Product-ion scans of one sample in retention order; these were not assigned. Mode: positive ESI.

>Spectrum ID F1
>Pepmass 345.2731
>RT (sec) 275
#m/z,Int.
226.217,1.000
345.271,1.000
227.220,0.195
240.229,0.144
343.296,0.122
241.233,0.066
132.946,0.062
275.125,0.052
233.171,0.052
111.081,0.051
END

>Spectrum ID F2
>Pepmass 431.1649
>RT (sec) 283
#m/z,Int.
349.112,1.000
367.120,0.522
390.144,0.466
408.145,0.414
331.103,0.264
385.133,0.243
350.115,0.223
240.985,0.142
409.159,0.134
368.123,0.124
END

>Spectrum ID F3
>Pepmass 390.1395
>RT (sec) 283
#m/z,Int.
349.110,1.000
367.122,0.448
385.131,0.411
331.095,0.301
390.143,0.140
240.988,0.136
222.970,0.117
351.149,0.099
368.122,0.097
383.133,0.095
END

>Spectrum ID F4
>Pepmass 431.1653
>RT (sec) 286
#m/z,Int.
349.112,1.000
390.142,0.593
367.122,0.517
408.151,0.496
328.284,0.425
350.120,0.301
331.100,0.276
222.970,0.269
385.134,0.254
285.151,0.177
END

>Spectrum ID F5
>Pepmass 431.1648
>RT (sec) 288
#m/z,Int.
349.114,1.000
367.124,0.477
408.151,0.407
331.103,0.377
390.143,0.343
385.137,0.188
350.114,0.179
240.982,0.133
368.126,0.112
204.961,0.109
END

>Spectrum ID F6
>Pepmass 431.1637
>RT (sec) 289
#m/z,Int.
384.110,1.000
211.930,0.881
263.129,0.843
390.137,0.809
366.102,0.643
349.112,0.627
286.141,0.596
229.942,0.561
389.126,0.508
113.965,0.486
END

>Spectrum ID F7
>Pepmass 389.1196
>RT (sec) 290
#m/z,Int.
384.114,1.000
211.929,0.944
229.945,0.636
263.128,0.587
366.101,0.521
193.924,0.314
227.113,0.314
113.961,0.287
245.119,0.223
361.107,0.190
END

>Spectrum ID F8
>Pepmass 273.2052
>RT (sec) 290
#m/z,Int.
273.205,1.000
117.052,0.884
241.240,0.238
120.960,0.164
255.177,0.153
243.134,0.119
271.269,0.116
189.091,0.093
257.130,0.066
END

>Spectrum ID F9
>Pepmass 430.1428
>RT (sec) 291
#m/z,Int.
384.118,1.000
366.104,0.525
245.121,0.291
389.121,0.239
213.923,0.184
286.143,0.173
263.127,0.164
113.965,0.150
386.122,0.136
367.101,0.126
END

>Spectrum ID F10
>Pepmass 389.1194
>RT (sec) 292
#m/z,Int.
229.946,1.000
113.963,0.954
366.104,0.695
211.927,0.649
384.110,0.646
286.145,0.572
245.112,0.485
263.126,0.444
361.102,0.321
368.100,0.285
END

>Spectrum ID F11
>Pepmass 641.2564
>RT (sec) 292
#m/z,Int.
211.930,1.000
384.115,0.726
229.942,0.539
113.966,0.453
389.115,0.350
366.104,0.341
286.141,0.337
309.897,0.245
263.131,0.227
193.919,0.217
END

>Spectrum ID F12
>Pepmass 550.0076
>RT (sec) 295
#m/z,Int.
297.108,1.000
533.308,0.700
217.151,0.512
240.207,0.494
537.849,0.447
131.084,0.441
236.956,0.441
298.110,0.418
185.038,0.412
321.929,0.412
END

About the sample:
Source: Homo sapiens
Acquired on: maXis
Preparation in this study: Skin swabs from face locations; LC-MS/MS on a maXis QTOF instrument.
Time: day 14, 88 hours after use
Material: facial skin swab
Treatment: Colgate facial cleanser
Dataset: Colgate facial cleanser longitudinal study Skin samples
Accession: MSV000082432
